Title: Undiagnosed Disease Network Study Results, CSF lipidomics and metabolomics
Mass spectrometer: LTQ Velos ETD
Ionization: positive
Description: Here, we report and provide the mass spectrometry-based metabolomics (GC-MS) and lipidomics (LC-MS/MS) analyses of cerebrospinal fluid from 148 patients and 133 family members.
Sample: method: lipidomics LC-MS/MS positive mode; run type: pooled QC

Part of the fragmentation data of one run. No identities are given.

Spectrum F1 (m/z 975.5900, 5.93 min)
mz = [319.1081,320.1123,375.1728,376.1764,377.1791,396.1837,431.2340,432.2386,433.2406,847.3793,869.6631,891.2633,941.0700]
intensity = [0.218,0.104,0.987,1.000,0.338,0.044,0.309,0.436,0.168,0.046,0.043,0.043,0.041]

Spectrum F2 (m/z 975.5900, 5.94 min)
mz = [263.0132,319.1046,320.1202,375.1451,376.1420,377.1388,431.2286,432.2220,433.2191,487.3461,488.3027,489.2842]
intensity = [0.043,0.091,0.056,0.468,0.390,0.117,0.335,0.392,0.144,0.731,1.000,0.446]

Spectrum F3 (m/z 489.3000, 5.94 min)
mz = [92.0485,133.0866,168.8899,241.9519,245.2245,254.2838,255.2169,263.0353,319.1127,320.1156,321.1160,353.3435,375.1677,376.1779,377.1790,433.2426,450.1880]
intensity = [0.061,0.091,0.058,0.059,0.052,0.056,0.065,0.101,0.076,0.193,0.173,0.050,0.142,0.549,1.000,0.077,0.054]

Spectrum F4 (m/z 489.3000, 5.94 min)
mz = [376.1913,377.2382,431.3636,432.3162,433.2677,471.3616,472.3794]
intensity = [0.058,0.082,0.053,0.361,1.000,0.161,0.224]

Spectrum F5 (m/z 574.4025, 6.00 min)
mz = [472.5039,481.1487,481.8815,487.2916,507.5271,557.1512,564.7549,565.8076]
intensity = [0.067,1.000,0.219,0.080,0.106,0.154,0.120,0.089]

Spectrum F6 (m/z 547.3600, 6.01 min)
mz = [333.1862,429.2833,433.4450,459.1709,480.9863,487.2923,488.3381,489.2717,504.4129,511.6165,529.3913,530.4196,538.4374,541.7193]
intensity = [0.056,0.058,0.050,0.055,0.126,1.000,0.272,0.079,0.069,0.056,0.525,0.594,0.341,0.062]

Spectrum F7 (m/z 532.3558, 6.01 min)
mz = [431.2684,487.2844,515.3833]
intensity = [0.208,1.000,0.325]

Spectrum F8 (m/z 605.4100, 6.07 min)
mz = [546.3472,547.3211,587.2346,588.4209]
intensity = [0.175,1.000,0.055,0.054]

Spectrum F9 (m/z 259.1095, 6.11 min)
mz = [203.0472,259.1104]
intensity = [1.000,0.337]

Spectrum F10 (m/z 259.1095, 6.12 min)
mz = [203.0608]
intensity = [1.000]

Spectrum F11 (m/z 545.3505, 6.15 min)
mz = [245.1592,269.0583,345.3336,357.2119,445.2645,457.2945,461.2742,469.2610,471.8611,472.8131,474.8941,478.4332,485.2081,487.3187,489.1638,501.1338,503.2694,509.0505,513.4474,527.3760,528.4404,537.0421]
intensity = [0.075,0.064,0.066,0.060,0.060,0.068,0.058,0.075,0.085,0.073,0.176,0.376,0.265,0.182,1.000,0.063,0.058,0.140,0.138,0.700,0.416,0.076]

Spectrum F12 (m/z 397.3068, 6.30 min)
mz = [209.0780,222.2251,222.9574,318.2495,337.2048,337.9373,364.7689]
intensity = [1.000,0.657,0.561,0.472,0.635,0.509,0.458]

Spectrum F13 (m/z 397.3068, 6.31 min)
mz = [169.1930,193.1356,197.0120,209.0977,237.1710,249.1188,267.1091,271.2061,309.1945,323.1157,333.3598,337.3013,338.2058,339.1977,351.2980,353.1688,361.2480,365.2088,369.2272,379.2559,380.3323,388.7718]
intensity = [0.057,0.060,0.054,0.074,0.073,0.059,0.136,0.167,0.193,0.056,0.054,0.428,0.058,0.094,0.170,0.054,0.163,0.070,0.054,1.000,0.138,0.056]

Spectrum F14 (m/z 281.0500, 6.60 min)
mz = [123.1551,169.1750,181.1750,193.2092,206.1249,207.1639,211.0861,219.1065,221.1581,223.1371,235.1879,239.2529,245.2135,246.2417,248.2516,249.2144,253.2382,263.1951,264.2661]
intensity = [0.076,0.083,0.065,0.055,0.082,0.144,0.059,0.046,0.148,0.082,0.106,0.077,0.249,0.096,0.097,0.136,0.087,1.000,0.219]

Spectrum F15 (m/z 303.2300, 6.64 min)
mz = [179.1862,181.1869,193.1241,243.2754,245.2048,247.2050,257.2628,267.2007,275.2894,285.2332]
intensity = [0.050,0.041,0.049,0.082,0.107,0.067,0.228,0.067,0.080,1.000]

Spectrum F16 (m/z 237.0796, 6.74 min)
mz = [104.1241,123.0860,152.1727,153.1246,177.2133,179.1912,191.1945,195.1352,201.1831,205.1303,209.0980,219.1445,220.1116]
intensity = [0.240,0.077,0.087,0.057,0.119,0.169,0.110,0.200,0.079,0.057,0.151,1.000,0.100]

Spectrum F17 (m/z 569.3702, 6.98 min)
mz = [351.2491,359.0092,439.2289,449.2634,455.2580,471.0347,473.2339,479.4636,481.2932,497.2576,509.2234,510.2412,511.3056,523.4603,525.1439,527.2722,533.1270,537.4215,550.4941,551.3608,552.3981,560.1829]
intensity = [0.057,0.170,0.096,0.061,0.074,0.052,0.091,0.062,0.113,0.058,1.000,0.527,0.230,0.068,0.090,0.052,0.074,0.072,0.125,0.576,0.161,0.110]

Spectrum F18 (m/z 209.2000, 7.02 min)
mz = [113.0575,121.1541,139.1218,149.0263,151.1088,152.1589,153.1662,166.1389,167.0695,181.2351,182.1956,191.1066,192.1540]
intensity = [0.051,0.095,0.221,0.398,0.102,0.104,0.080,0.057,0.303,0.042,0.230,1.000,0.095]

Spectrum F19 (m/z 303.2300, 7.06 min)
mz = [135.0515,195.1738,215.2033,243.1950,245.2067,247.2612,257.2973,267.2455,275.2344,285.2359,303.2309]
intensity = [0.071,0.191,0.041,0.090,0.247,0.060,0.159,0.087,0.225,1.000,0.271]

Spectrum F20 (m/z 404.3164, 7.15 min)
mz = [120.0700,166.0589,358.2818,386.3156,387.2527]
intensity = [0.164,1.000,0.097,0.213,0.056]

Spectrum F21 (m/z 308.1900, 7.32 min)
mz = [129.0036,168.1704,171.1081,176.0759,218.1285,267.1451,272.2277,285.0834,290.2233,291.2203]
intensity = [0.125,0.065,0.130,0.239,0.187,1.000,0.060,0.136,0.583,0.046]

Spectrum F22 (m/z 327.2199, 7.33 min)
mz = [267.1554,268.1511,285.1207]
intensity = [1.000,0.128,0.114]

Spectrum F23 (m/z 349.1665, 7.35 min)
mz = [191.1866,195.2505,205.1309,207.2058,243.1610,261.2315,275.1156,287.1530,289.2581,291.2483,303.2180,305.2213,307.2342,313.3298,314.1815,317.0637,321.2729,330.3446,331.2171,332.2374,340.1949,349.1613]
intensity = [0.013,0.033,0.011,0.009,0.009,0.012,0.016,0.018,0.046,0.021,0.017,0.019,0.016,0.020,0.008,0.020,0.015,0.018,0.195,0.036,0.010,1.000]

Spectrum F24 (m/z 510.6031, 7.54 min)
mz = [133.0844,134.0906,162.1110,163.1172,164.1233,191.0901,192.0962,193.1022,210.1291]
intensity = [0.054,0.044,0.099,0.501,0.328,0.423,1.000,0.364,0.755]

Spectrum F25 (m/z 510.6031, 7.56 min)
mz = [163.1010,191.0562,192.0818,193.0764,209.1789,210.1027,211.0858,490.5760,492.5544,493.2941]
intensity = [0.130,0.178,0.347,0.154,0.048,1.000,0.058,0.043,0.652,0.091]

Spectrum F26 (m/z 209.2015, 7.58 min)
mz = [113.0863,139.1430,149.0223,153.1791,163.1379,165.1930,167.1232,173.1370,177.1943,181.2174,182.1923,191.0910,192.1540]
intensity = [0.045,0.233,0.427,0.085,0.072,0.041,0.281,0.043,0.044,0.061,0.426,1.000,0.320]

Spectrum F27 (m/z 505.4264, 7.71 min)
mz = [188.1752,206.0683,445.1182,447.3228,459.4225,461.3495,469.3312,476.5575,486.3912,487.3411,488.3101]
intensity = [0.042,0.074,0.064,1.000,0.046,0.044,0.043,0.050,0.040,0.249,0.230]

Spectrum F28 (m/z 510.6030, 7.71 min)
mz = [133.0846,134.0909,162.1113,163.1174,164.1234,191.0905,192.0963,193.1020,210.1293,211.1337,255.2329]
intensity = [0.065,0.049,0.096,0.517,0.362,0.394,1.000,0.409,0.788,0.075,0.080]

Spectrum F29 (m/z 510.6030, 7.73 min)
mz = [162.1508,163.1729,191.1750,192.1293,193.1183,209.1737,210.1375,211.0669,464.5632,490.6698,491.6638,492.5696,493.3228]
intensity = [0.041,0.128,0.174,0.355,0.132,0.068,1.000,0.064,0.355,0.051,0.451,0.552,0.102]

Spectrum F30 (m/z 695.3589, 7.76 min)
mz = [565.3351,637.3836,639.3120,652.4965,657.2202,659.2819,676.7455,686.6479,687.3840,688.3795]
intensity = [0.050,0.079,0.058,0.070,0.143,0.118,0.083,1.000,0.213,0.045]

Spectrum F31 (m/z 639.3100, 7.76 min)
mz = [393.0873,394.0909,395.0924,526.1846,527.1871,582.2479,583.2502,639.3136]
intensity = [0.054,0.081,0.071,0.165,0.312,0.264,1.000,0.156]

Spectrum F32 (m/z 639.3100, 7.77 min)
mz = [581.7532,582.4102,583.1360]
intensity = [0.247,1.000,0.564]

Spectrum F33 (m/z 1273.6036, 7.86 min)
mz = [154.9986,393.0864,469.1031,525.1786,581.2450,637.3083]
intensity = [0.041,0.076,0.045,0.289,1.000,0.258]

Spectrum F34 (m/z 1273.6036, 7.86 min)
mz = [525.1546,581.2206,637.2965]
intensity = [0.110,0.380,1.000]

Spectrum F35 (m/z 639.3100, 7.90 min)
mz = [393.0872,394.0907,395.0927,526.1846,527.1870,582.2477,583.2501,639.3137]
intensity = [0.050,0.086,0.072,0.139,0.295,0.236,1.000,0.145]

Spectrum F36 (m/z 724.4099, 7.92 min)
mz = [462.1628,482.5410,525.4106,618.4290,625.5807,630.5615,636.7234,637.3944,638.4351,639.1230,645.4684,659.3298,663.7137,664.7178,675.3583,688.5242,689.3671,695.3582,696.4167,705.5193,706.5029,707.5286]
intensity = [0.134,0.232,0.126,0.288,0.138,0.191,0.263,0.423,1.000,0.199,0.187,0.210,0.139,0.198,0.270,0.179,0.212,0.237,0.219,0.264,0.586,0.721]

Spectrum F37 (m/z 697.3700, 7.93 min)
mz = [90.9417,184.8375,201.2264,264.8349,334.3862,338.8476,351.9124,450.9317,458.0870,486.8962,518.3999,580.7900,581.2388,637.3036,643.5176,659.2880,660.2947]
intensity = [0.047,0.048,0.049,0.047,0.044,0.045,0.046,0.054,0.052,0.052,0.051,0.058,0.123,0.105,0.057,1.000,0.075]

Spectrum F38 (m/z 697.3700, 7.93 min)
mz = [626.0079,637.3126,638.3286,659.2968,660.4061,688.3636,689.0961]
intensity = [0.093,1.000,0.133,0.320,0.076,0.156,0.049]

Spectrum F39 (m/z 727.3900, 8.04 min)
mz = [369.1844,613.2708,669.3336,727.3857]
intensity = [0.089,0.337,1.000,0.364]

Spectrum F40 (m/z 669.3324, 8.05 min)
mz = [181.0266,245.0946,283.1102,313.1211,369.1839,370.1868,501.1459,557.2079,613.2711,614.2769,669.3342]
intensity = [0.218,0.081,0.126,0.330,1.000,0.044,0.044,0.518,0.784,0.056,0.308]

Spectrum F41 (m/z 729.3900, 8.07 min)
mz = [202.9033,369.1828,370.1874,420.0969,496.8514,558.2117,613.2701,614.2736,615.2778,657.3433,669.3301,670.3358,671.3401]
intensity = [0.040,0.284,0.200,0.043,0.043,0.108,0.195,0.717,0.307,0.045,0.230,1.000,0.409]

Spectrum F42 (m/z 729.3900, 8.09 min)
mz = [669.4212,670.3629,671.3369]
intensity = [0.188,1.000,0.172]

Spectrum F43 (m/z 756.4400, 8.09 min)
mz = [133.0867,369.1844,557.2125,613.2706,669.3345,670.3372,756.4337]
intensity = [0.067,0.146,0.053,0.504,1.000,0.047,0.154]

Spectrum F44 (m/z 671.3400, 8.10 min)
mz = [181.0267,182.0301,245.0947,246.0980,283.1104,284.1137,313.1211,314.1245,315.1267,369.1842,370.1871,371.1896,557.2083,558.2120,559.2144,613.2704,614.2748,615.2770,671.3401]
intensity = [0.255,0.060,0.089,0.047,0.111,0.088,0.272,0.240,0.077,0.667,0.945,0.354,0.143,0.573,0.362,0.123,1.000,0.805,0.448]

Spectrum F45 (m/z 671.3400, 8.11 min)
mz = [369.3632,370.3484,558.3385,613.6857,614.5549]
intensity = [0.045,0.057,0.063,0.164,1.000]

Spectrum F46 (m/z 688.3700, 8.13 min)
mz = [184.0729,269.3151,403.2133,470.8098,526.5469,585.1918]
intensity = [1.000,0.237,0.243,0.248,0.271,0.322]

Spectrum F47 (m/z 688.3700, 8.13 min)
mz = [670.4073,671.3563]
intensity = [0.047,1.000]

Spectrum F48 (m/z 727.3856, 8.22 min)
mz = [246.2357,326.1574,328.8485,344.2405,350.8021,369.1833,552.3705,557.2053,613.2702,623.7955,669.3331,727.3839]
intensity = [0.053,0.061,0.058,0.050,0.052,0.282,0.055,0.170,0.723,0.061,1.000,0.072]

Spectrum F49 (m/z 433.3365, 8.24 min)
mz = [162.1110,163.0955,163.1172,164.1012,191.1123,192.0963,204.0997,205.1057,206.1118,223.1386,372.3102,373.3163]
intensity = [0.190,0.040,0.640,0.042,0.080,0.042,0.056,1.000,0.948,0.634,0.060,0.230]

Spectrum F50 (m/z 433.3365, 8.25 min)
mz = [205.1363,206.1115,223.1452,372.3483,373.3316,400.3517,401.3135,414.3461,415.4603]
intensity = [0.137,0.114,1.000,0.052,0.156,0.223,0.600,0.095,0.155]

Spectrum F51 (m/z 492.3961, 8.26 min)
mz = [157.0937,250.1244,362.1687,363.2572,371.4211,390.0278,404.3814,407.1742,429.4398,433.3911,434.3888,435.1712,436.2557,447.4057,457.2105,459.3532,462.7741,464.5532,473.2155,474.3901,475.3556,483.7622]
intensity = [0.159,0.175,0.228,0.156,0.159,0.190,0.270,0.139,0.267,0.857,0.845,0.195,0.167,1.000,0.532,0.172,0.184,0.181,0.577,0.453,0.498,0.294]

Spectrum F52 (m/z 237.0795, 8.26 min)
mz = [104.0772,123.0944,135.1133,149.1838,151.9561,153.1551,163.1753,177.1225,179.1743,191.1774,195.1386,219.1057,237.0828]
intensity = [0.073,0.046,0.126,0.048,0.029,0.035,0.041,0.094,0.070,0.046,0.071,0.713,1.000]

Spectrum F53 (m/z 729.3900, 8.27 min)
mz = [669.3860,670.3838,671.3726,711.6514]
intensity = [0.162,1.000,0.588,0.043]

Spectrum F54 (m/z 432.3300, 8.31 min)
mz = [166.0933,204.1163,205.0966,222.1147,372.3113,399.3150,400.2972,413.3839,414.3458]
intensity = [0.117,0.085,0.178,1.000,0.168,0.128,0.727,0.062,0.218]

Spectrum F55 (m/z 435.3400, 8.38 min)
mz = [98.9841,162.1111,163.1170,164.1209,165.1260,191.1107,205.1053,206.1105,207.1153,208.1180,223.1386,224.1428,225.1461,374.3173,375.3220,379.1827,416.3286,417.3419]
intensity = [0.048,0.068,0.429,0.383,0.107,0.041,0.460,1.000,0.769,0.271,0.180,0.379,0.234,0.126,0.237,0.288,0.058,0.059]

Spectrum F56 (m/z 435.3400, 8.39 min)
mz = [133.0798,205.1120,206.1206,207.1063,208.1113,223.1453,224.1473,225.1374,373.3545,374.4354,375.3260,379.1852,401.3494,402.3506,403.3303,415.4001,416.4530,417.3593]
intensity = [0.051,0.083,0.192,0.179,0.068,0.387,0.968,0.682,0.052,0.154,0.239,0.318,0.068,0.551,1.000,0.043,0.381,0.386]

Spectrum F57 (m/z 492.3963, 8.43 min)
mz = [213.0706,251.7560,363.1396,393.0729,405.3166,407.2320,418.1377,421.1754,432.1259,433.1349,434.2921,435.2397,447.4381,456.4459,457.2222,460.4356,463.4731,464.5700,473.4582,474.2631,475.2539,483.7050]
intensity = [0.150,0.143,0.122,0.184,0.180,0.299,0.135,0.130,0.566,0.353,0.188,0.152,0.922,0.292,0.179,0.152,0.144,0.356,0.236,0.471,1.000,0.616]

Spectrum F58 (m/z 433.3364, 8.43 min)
mz = [133.1086,162.1111,163.1171,164.1213,191.1114,204.0992,205.1055,206.1109,207.1156,223.1385,224.1428,373.3142,374.3197]
intensity = [0.168,0.091,0.455,0.237,0.074,0.043,0.591,1.000,0.443,0.249,0.321,0.086,0.189]

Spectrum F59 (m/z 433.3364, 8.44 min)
mz = [133.0976,134.1630,166.1741,167.1670,205.1346,206.1628,207.1844,223.1487,224.1210,374.3811,401.4097,402.3755,417.2481]
intensity = [0.282,0.049,0.055,0.055,0.112,0.237,0.083,0.686,1.000,0.194,0.375,0.905,0.060]

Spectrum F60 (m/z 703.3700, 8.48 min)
mz = [189.0316,190.0350,241.0632,242.0666,245.0944,246.0977,401.2099,402.2130,403.2155]
intensity = [0.215,0.067,0.259,0.143,0.469,0.234,0.686,1.000,0.253]

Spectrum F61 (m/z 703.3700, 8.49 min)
mz = [245.0762,401.3831,402.2029,403.0996,646.2747]
intensity = [0.042,0.930,1.000,0.241,0.087]

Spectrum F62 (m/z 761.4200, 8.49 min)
mz = [133.0861,184.0739,190.8917,241.0614,245.0946,321.1140,371.2038,372.1978,393.9395,401.2094,402.2129,403.2146,405.4331,414.7207,517.5405,527.1085,539.0349,667.6214,702.3619,703.3683,711.5225,749.1168]
intensity = [0.072,0.081,0.053,0.078,0.224,0.053,0.058,0.052,0.057,0.764,1.000,0.182,0.058,0.054,0.053,0.055,0.051,0.053,0.562,0.144,0.052,0.052]

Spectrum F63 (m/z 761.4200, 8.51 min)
mz = [701.4407,702.4221,703.3646]
intensity = [0.108,1.000,0.381]
